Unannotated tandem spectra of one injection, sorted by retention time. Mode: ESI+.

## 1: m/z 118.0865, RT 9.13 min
96.996 -- 9 | 118.087 -- 100

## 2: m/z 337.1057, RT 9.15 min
95.077 -- 8 | 109.099 -- 7 | 116.986 -- 11 | 131.049 -- 11 | 133.101 -- 9 | 168.005 -- 9 | 175.036 -- 8 | 177.047 -- 15 | 195.057 -- 7 | 223.038 -- 7 | 224.082 -- 7 | 293.697 -- 8 | 294.868 -- 11 | 296.079 -- 9 | 297.107 -- 11 | 304.672 -- 10 | 306.973 -- 6 | 314.153 -- 6 | 321.028 -- 6 | 324.081 -- 15 | 325.141 -- 11 | 337.106 -- 100

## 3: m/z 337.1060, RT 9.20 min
83.072 -- 10 | 99.986 -- 11 | 149.135 -- 16 | 161.134 -- 27 | 163.147 -- 29 | 167.020 -- 12 | 175.115 -- 15 | 177.004 -- 12 | 189.129 -- 13 | 198.060 -- 17 | 211.050 -- 11 | 211.085 -- 12 | 214.137 -- 13 | 229.092 -- 17 | 234.093 -- 12 | 267.919 -- 14 | 308.881 -- 13 | 317.171 -- 12 | 331.010 -- 14 | 332.202 -- 15 | 335.248 -- 11 | 337.106 -- 100

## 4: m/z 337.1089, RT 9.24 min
81.070 -- 7 | 143.088 -- 11 | 161.134 -- 6 | 177.056 -- 14 | 188.061 -- 12 | 209.066 -- 6 | 220.048 -- 6 | 224.124 -- 8 | 229.084 -- 10 | 248.017 -- 7 | 293.191 -- 10 | 304.007 -- 7 | 306.068 -- 9 | 308.911 -- 6 | 311.194 -- 19 | 312.191 -- 12 | 315.108 -- 8 | 321.076 -- 8 | 321.255 -- 11 | 329.204 -- 15 | 335.203 -- 16 | 337.104 -- 100

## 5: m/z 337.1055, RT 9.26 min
81.069 -- 5 | 85.099 -- 5 | 153.020 -- 6 | 163.149 -- 8 | 176.151 -- 5 | 177.011 -- 5 | 177.046 -- 5 | 189.044 -- 5 | 234.154 -- 6 | 269.239 -- 6 | 281.069 -- 5 | 311.192 -- 15 | 312.197 -- 8 | 313.212 -- 5 | 315.101 -- 6 | 319.021 -- 5 | 323.126 -- 8 | 329.199 -- 37 | 330.130 -- 7 | 331.205 -- 5 | 335.174 -- 5 | 337.102 -- 100

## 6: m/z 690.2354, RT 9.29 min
103.093 -- 3 | 133.044 -- 3 | 163.076 -- 3 | 242.049 -- 3 | 245.077 -- 6 | 284.057 -- 8 | 296.051 -- 6 | 298.079 -- 4 | 307.221 -- 4 | 310.107 -- 20 | 313.152 -- 5 | 322.110 -- 8 | 324.084 -- 9 | 324.110 -- 5 | 338.102 -- 47 | 339.109 -- 22 | 340.117 -- 7 | 352.130 -- 8 | 353.106 -- 3 | 353.140 -- 7 | 445.294 -- 5 | 690.232 -- 100

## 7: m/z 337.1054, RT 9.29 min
93.069 -- 8 | 184.045 -- 7 | 187.875 -- 8 | 229.081 -- 18 | 231.941 -- 9 | 234.064 -- 8 | 248.938 -- 5 | 259.101 -- 12 | 277.191 -- 9 | 280.080 -- 5 | 289.925 -- 5 | 292.015 -- 7 | 301.109 -- 8 | 311.185 -- 12 | 313.146 -- 9 | 329.151 -- 13 | 335.133 -- 37 | 335.291 -- 8 | 337.104 -- 100

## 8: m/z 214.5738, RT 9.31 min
143.025 -- 9 | 143.995 -- 10 | 147.037 -- 11 | 156.872 -- 9 | 157.067 -- 29 | 161.039 -- 21 | 164.043 -- 10 | 170.043 -- 45 | 175.048 -- 12 | 178.078 -- 8 | 179.045 -- 11 | 182.054 -- 18 | 187.083 -- 12 | 188.113 -- 9 | 193.041 -- 11 | 193.066 -- 19 | 197.051 -- 11 | 202.021 -- 10 | 203.066 -- 81 | 210.074 -- 12 | 212.071 -- 100 | 213.066 -- 9

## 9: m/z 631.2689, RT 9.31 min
313.147 -- 7 | 332.119 -- 6 | 334.120 -- 21 | 335.127 -- 50 | 336.129 -- 15 | 341.123 -- 11 | 350.128 -- 9 | 353.134 -- 5 | 403.131 -- 6 | 403.188 -- 100 | 404.195 -- 22 | 422.209 -- 4 | 446.157 -- 18 | 446.661 -- 4 | 480.188 -- 4 | 480.684 -- 5 | 480.714 -- 4 | 487.703 -- 4 | 514.222 -- 4 | 514.717 -- 5 | 628.363 -- 11 | 628.502 -- 5

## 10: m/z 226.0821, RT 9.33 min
116.974 -- 22 | 119.036 -- 26 | 131.048 -- 34 | 142.849 -- 38 | 144.055 -- 24 | 145.930 -- 24 | 157.070 -- 24 | 167.023 -- 45 | 171.074 -- 22 | 173.060 -- 22 | 175.043 -- 92 | 185.055 -- 25 | 187.044 -- 49 | 187.075 -- 97 | 201.050 -- 45 | 207.053 -- 36 | 212.066 -- 24 | 212.134 -- 100 | 213.058 -- 43 | 214.071 -- 29 | 224.075 -- 54 | 226.083 -- 34

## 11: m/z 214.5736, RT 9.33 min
82.944 -- 13 | 104.011 -- 17 | 115.052 -- 11 | 142.077 -- 11 | 152.017 -- 11 | 161.036 -- 18 | 163.110 -- 11 | 167.019 -- 16 | 179.033 -- 15 | 182.042 -- 15 | 183.029 -- 13 | 191.033 -- 19 | 193.040 -- 21 | 193.059 -- 55 | 194.067 -- 11 | 203.065 -- 100 | 203.117 -- 13 | 210.762 -- 11 | 211.112 -- 13 | 212.070 -- 72 | 212.208 -- 14 | 213.063 -- 24

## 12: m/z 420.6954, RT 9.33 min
257.085 -- 2 | 265.086 -- 4 | 266.094 -- 3 | 271.100 -- 3 | 313.147 -- 6 | 321.081 -- 4 | 332.071 -- 3 | 332.120 -- 34 | 332.354 -- 2 | 333.127 -- 3 | 341.124 -- 100 | 341.354 -- 5 | 342.122 -- 7 | 343.123 -- 3 | 350.130 -- 51 | 351.133 -- 4 | 359.140 -- 4 | 363.084 -- 3 | 366.151 -- 2 | 371.077 -- 3 | 387.115 -- 7 | 419.161 -- 6

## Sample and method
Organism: Citrus sinensis
Mass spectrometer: maXis 4G
Preparation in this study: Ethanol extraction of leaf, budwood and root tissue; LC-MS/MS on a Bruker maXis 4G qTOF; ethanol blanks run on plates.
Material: Roots
Extract: ethanol
Strain: Parson Brown scion
Setting: orchard grove
Genotype: rootstock Sour Orange
Disease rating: 2
Health: Survivor
Project: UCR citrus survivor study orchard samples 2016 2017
